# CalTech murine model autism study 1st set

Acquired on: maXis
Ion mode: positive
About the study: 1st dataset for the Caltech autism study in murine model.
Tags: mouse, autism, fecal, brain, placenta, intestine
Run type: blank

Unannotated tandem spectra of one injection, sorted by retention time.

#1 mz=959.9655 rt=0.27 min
m/z Int.
959.9576 100
957.9935 47
947.9601 9
921.9860 10
901.9220 6
873.5563 7
870.5440 8
861.6081 11
841.1231 11
825.9711 9
824.7393 11
809.7519 9
789.9764 8
713.9633 10
703.7140 12
692.6543 12
604.7665 14
603.8037 11
555.6713 6
525.8243 8
442.4903 15
398.8085 6
359.8000 10
229.9270 8
170.0924 5

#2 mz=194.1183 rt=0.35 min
m/z Int.
194.1192 100
176.9858 5
176.9615 3
172.0249 4
170.9719 5
169.9634 2
168.9497 3
168.0309 3
166.9824 4
164.9863 20
164.9519 3
162.0158 2
160.8441 3
148.9732 3
146.9958 6
135.0453 8
134.9748 3
133.0890 4
133.0705 5
131.9784 4
131.0004 2
130.9644 14
125.9693 3
118.9837 4
113.9581 3
100.9925 2
89.0577 4
87.0452 3
84.9586 7

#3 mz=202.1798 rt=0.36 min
m/z Int.
202.1772 100
195.9975 5
187.1116 13
186.1012 14
184.1662 8
182.9480 8
180.9855 14
179.0277 12
178.9783 10
177.9822 6
177.0187 11
175.1114 6
173.9856 5
168.0432 13
166.9336 6
162.9780 7
162.0838 7
160.9683 10
156.0190 10
155.9739 15
155.9214 14
144.9949 10
136.9538 7
134.9748 7
125.0316 18
116.9758 10
115.9712 7
112.9607 7
112.9430 10
102.0932 23

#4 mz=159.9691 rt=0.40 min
m/z Int.
159.9677 100
151.0492 7
142.9829 5
142.9622 4
141.9547 34
135.9552 4
130.9663 6
129.0534 4
126.0295 9
125.9860 9
118.9639 5
115.9805 6
114.0895 8
113.9624 22
113.9325 6
98.9655 4
97.9674 27
90.9480 7

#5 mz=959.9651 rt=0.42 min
m/z Int.
959.9699 100
957.9368 6
922.0385 6
901.6618 7
858.0205 5
844.6881 6
804.8240 6
797.7279 8
789.9421 6
772.0395 10
759.6036 4
732.9363 11
714.9879 9
699.9460 6
670.5993 7
609.1703 9
597.1406 8
431.9577 9
399.1262 8

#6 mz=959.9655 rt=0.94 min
m/z Int.
959.9604 100
957.9769 9
936.4094 8
902.5269 7
868.0533 11
825.9731 9
789.1321 8
783.5984 5
776.6677 8
760.4733 8
733.6734 11
694.9389 6
677.2096 10
604.6463 7
595.5776 7
507.7838 13
424.8754 8
385.9156 11
363.2314 14
355.9159 10
257.9277 5
242.9325 7

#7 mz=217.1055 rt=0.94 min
m/z Int.
217.1079 100
204.9186 6
202.1570 7
181.9751 9
177.0125 13
176.9831 13
175.1917 9
162.0124 10
125.9864 4
116.9326 8

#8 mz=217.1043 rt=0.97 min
m/z Int.
217.1038 100
212.9474 9
194.9411 7
193.9473 16
192.9514 10
191.9624 5
177.0034 18
174.9939 9
149.0201 13
143.9921 7

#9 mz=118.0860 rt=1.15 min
m/z Int.
118.0871 100
106.5010 8
103.9506 6

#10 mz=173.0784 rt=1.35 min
m/z Int.
173.0794 50
166.9859 9
162.0001 6
150.0181 11
149.9378 7
143.9981 16
138.9932 7
131.9262 12
130.9640 9
129.9917 8
125.9903 7
115.0431 17
112.0374 7
110.0079 7
94.0636 9
84.9595 100

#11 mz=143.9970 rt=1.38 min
m/z Int.
143.9966 19
133.0098 13
127.9719 8
125.9825 4
124.9575 7
123.9478 9
98.9782 10
97.9707 8
84.9588 100

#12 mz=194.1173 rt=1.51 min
m/z Int.
194.1187 100
184.9955 10
184.9586 6
175.0982 9
174.9887 13
170.9729 11
170.9344 9
167.0218 8
156.0315 14
152.9487 11
147.9906 5
137.0184 8
136.9347 7
136.0401 5
135.1678 6
135.0450 22
130.9969 7
128.9886 9
90.9479 7

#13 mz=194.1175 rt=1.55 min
m/z Int.
194.1189 100
188.9726 5
187.9404 4
182.9915 4
182.9570 5
182.9168 4
177.1091 4
176.9878 4
174.9794 2
174.9468 4
174.9212 4
171.9576 4
170.9751 4
167.0287 4
164.9827 4
164.9473 7
154.9559 3
152.9970 5
147.9734 5
147.1172 5
135.0457 21
130.9650 8

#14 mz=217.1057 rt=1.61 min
m/z Int.
217.1050 100
193.9991 9
193.1233 6
190.0314 6
177.0197 9
174.9896 6
147.1167 10
84.9602 5

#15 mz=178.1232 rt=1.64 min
m/z Int.
178.1246 100
167.0202 2
155.9711 2
150.0124 2
149.0103 3
134.9603 2
132.0073 7
128.9482 2
125.0016 3
120.0544 2
119.0515 17
101.0023 6
78.9530 2

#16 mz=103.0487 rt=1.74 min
m/z Int.
100.0356 5
99.0267 3
97.0271 30
91.0287 8
89.0262 5
88.1226 4
88.0231 100
88.0016 6
84.9617 6
80.0712 5
79.0827 5
79.0191 22
78.9892 4

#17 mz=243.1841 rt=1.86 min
m/z Int.
243.1822 100
229.9474 3
221.0094 5
218.0369 4
215.1488 6
203.1109 6
203.0315 2
202.9871 5
202.1092 5
201.9901 3
193.1397 7
192.0201 6
173.1286 5
136.9308 5
124.1183 3
123.1192 4
122.0223 7
102.0920 15
96.0863 3

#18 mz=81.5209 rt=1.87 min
m/z Int.
79.0193 100
76.5175 43

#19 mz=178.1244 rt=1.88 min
m/z Int.
178.1219 100
167.0321 11
166.9820 9
156.0519 9
155.9073 13
149.8410 5
149.0109 16
146.9632 6
137.9656 7
134.9617 7
130.9688 7
129.0306 11
121.0561 9
119.0552 10
118.9436 8
101.0036 10
91.0551 12

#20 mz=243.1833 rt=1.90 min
m/z Int.
243.1854 100
226.1000 1
225.8808 2
225.1896 2
221.0957 1
220.9821 1
209.8849 1
201.9997 1
198.0005 1
197.0074 2
196.9158 1
193.9864 2
189.9518 1
187.0718 1
185.0371 1
182.9516 1
179.0696 1
177.0208 1
163.0589 1
159.9480 1
155.9711 1
155.1061 2
154.9989 2
153.0378 1
140.9417 1
137.0080 1
135.0168 1
128.9363 1
128.1094 1
123.1168 10
102.0902 14
80.0601 1
78.9845 2

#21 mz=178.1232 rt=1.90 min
m/z Int.
178.1204 100
172.9406 6
167.0221 9
162.9911 8
160.0007 5
155.1036 8
155.0349 8
149.0125 7
135.9592 7
130.9991 7
121.0527 3
120.0520 7
119.0511 32
114.9725 13
84.9609 14

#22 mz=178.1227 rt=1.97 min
m/z Int.
178.1239 100
172.9856 5
167.0207 5
159.0069 11
155.9799 10
155.0298 6
153.9454 11
150.0124 24
149.0146 12
148.9710 6
132.9681 7
132.0035 6
119.0525 17
100.9991 10
100.9892 8
91.0553 10

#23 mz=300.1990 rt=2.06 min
m/z Int.
300.1996 100
287.8328 2
284.1833 3
282.1092 1
277.9522 2
275.0764 1
272.1734 2
271.1764 2
264.0223 1
252.8507 2
250.1581 14
250.1060 2
249.8395 1
247.1523 1
245.1515 8
242.1422 1
234.1685 2
230.1635 3
227.1436 1
218.1104 2
217.1017 2
216.1227 9
206.1488 1
202.1075 11
194.1447 3
193.1389 25
161.0761 1
159.0661 3
145.0529 1
143.0960 11
126.0554 1
123.1195 8
123.0769 1
122.0769 1
87.0422 2
81.0690 2

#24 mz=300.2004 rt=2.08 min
m/z Int.
300.2000 100
277.9826 1
264.9761 2
261.9287 2
253.1960 1
253.0789 2
250.1549 9
246.1512 2
245.1440 4
242.1440 3
231.1377 2
227.1366 3
217.1216 2
216.1246 15
213.0180 1
206.1433 5
202.1073 5
201.0961 2
194.1502 2
193.1382 33
184.1340 2
182.9954 1
179.1227 2
169.0995 1
163.1097 1
159.0643 6
145.0608 1
143.0944 5
140.1404 1
124.1177 2
123.1154 10
116.0416 2
103.0746 1
102.0904 9
97.1010 2
96.0893 1

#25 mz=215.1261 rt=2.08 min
m/z Int.
215.1267 100
195.1003 3
183.0186 2
179.0889 5
175.9498 3
173.9646 3
168.8720 3
159.0078 3
157.9900 5
151.9255 3
149.9389 1
145.0027 3
133.9320 2
132.9326 3
131.9318 3
84.9604 3

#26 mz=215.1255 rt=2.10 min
m/z Int.
215.1265 100
197.1166 8
192.9497 10
180.1792 12
174.9504 17
171.9621 13
171.0251 13
163.1148 10
149.9584 8
138.0518 4
131.9278 8
128.9884 8
125.0235 7
118.9775 7
88.9515 9
84.9593 13

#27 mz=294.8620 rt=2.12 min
m/z Int.
294.8651 100
285.1694 7
279.2349 8
271.0457 8
261.8349 11
253.9774 12
250.1552 35
245.1457 19
237.0994 8
232.1587 21
228.1408 10
227.1420 16
224.1609 10
223.8251 55
216.1279 21
207.9909 7
202.1069 40
193.1368 17
190.1228 11
176.0917 16
163.1072 9
162.0702 9
159.0614 16
145.0491 19
143.0911 40
140.9958 9
140.9687 8
133.0840 14
125.1211 10
124.1162 10
123.1144 67
102.0953 11
85.0633 9
84.0781 10

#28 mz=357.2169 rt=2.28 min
m/z Int.
357.2156 100
355.2397 6
330.9207 5
322.8865 4
315.0014 3
311.9584 3
311.9020 3
301.8343 5
298.2044 3
297.9577 4
291.1787 4
289.1067 3
286.9026 4
266.1455 3
264.1664 4
263.1554 3
254.9878 3
253.0383 4
251.1607 7
250.1543 55
250.1125 4
244.1619 4
243.0410 5
219.0478 4
217.1252 3
216.1205 12
202.1085 11
202.0726 4
193.0904 3
184.1317 4
165.0886 3
156.1023 4
143.0921 18
123.1177 7
99.0424 5
96.0884 4

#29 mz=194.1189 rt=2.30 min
m/z Int.
194.1208 100
179.0289 7
171.0488 11
170.9121 8
164.0695 9
156.0372 9
135.0447 32
134.9884 8
134.0606 7
113.9404 8
112.9882 10
89.0641 12
82.9359 8

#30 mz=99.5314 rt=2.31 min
m/z Int.
98.0211 20
97.0085 33
96.0120 28
88.0245 12
87.0048 100

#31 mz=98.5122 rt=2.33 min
m/z Int.
98.5121 100
96.0099 27
90.9456 4
87.0045 33

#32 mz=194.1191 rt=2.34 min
m/z Int.
194.1157 100
177.0094 6
175.0970 15
168.9492 10
165.0077 10
147.0347 5
136.0475 13
135.0516 17
119.9731 9
109.0998 10
89.0519 13

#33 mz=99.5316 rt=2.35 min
m/z Int.
97.0126 12
96.1083 11
96.0098 100
95.0089 19
90.9862 14
90.9482 11
89.0095 16
87.0044 90
79.0161 18
77.9982 12

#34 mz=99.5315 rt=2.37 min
m/z Int.
97.0292 17
96.0108 42
87.0038 100

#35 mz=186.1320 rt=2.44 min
m/z Int.
186.1332 49
181.9824 10
181.1354 12
181.0132 7
177.0184 17
164.0395 14
163.9712 6
163.9405 6
163.1142 100
162.0073 7
161.9761 4
149.0599 6
149.0191 13
145.0991 8
144.9597 10
143.9985 18
128.0971 11
127.0941 11
125.0354 8
116.0026 10
112.9507 10
105.9355 10
99.0641 5

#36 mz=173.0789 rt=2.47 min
m/z Int.
173.0768 100
167.9503 10
151.9383 7
151.0125 6
150.0137 28
149.9813 10
132.9600 6
132.8870 5
132.0008 9
131.9317 11
130.9701 6
130.0600 5
88.0105 5
84.9606 9

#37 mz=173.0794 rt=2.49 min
m/z Int.
173.0800 100
167.9775 6
161.0578 14
151.0291 9
151.0123 5
150.0119 53
149.9387 23
143.9940 11
135.0890 14
132.8853 5
132.0046 19
131.9304 44
104.0082 8
103.0059 11

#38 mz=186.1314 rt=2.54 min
m/z Int.
186.1292 32
181.9512 5
181.1282 28
172.0524 8
168.9165 7
165.1296 5
163.1138 100
160.9650 6
148.9702 8
145.1010 12
144.0841 9
135.0866 8
135.0053 8
133.9725 8
133.0205 5
128.0930 13
127.0739 6
125.0325 5
118.9625 6
103.0162 3

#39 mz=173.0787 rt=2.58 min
m/z Int.
173.0775 100
170.0863 11
167.9532 8
161.0849 12
151.0175 14
150.0745 11
150.0157 31
149.9395 14
145.0754 25
139.0671 11
138.0230 6
136.0695 18
132.0018 16
131.9471 6
131.9278 8
131.0299 8
88.0153 7

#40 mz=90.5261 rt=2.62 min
m/z Int.
89.0183 7
88.0228 100
87.9848 9
87.0063 15
82.0216 7
82.0070 5
79.0164 58
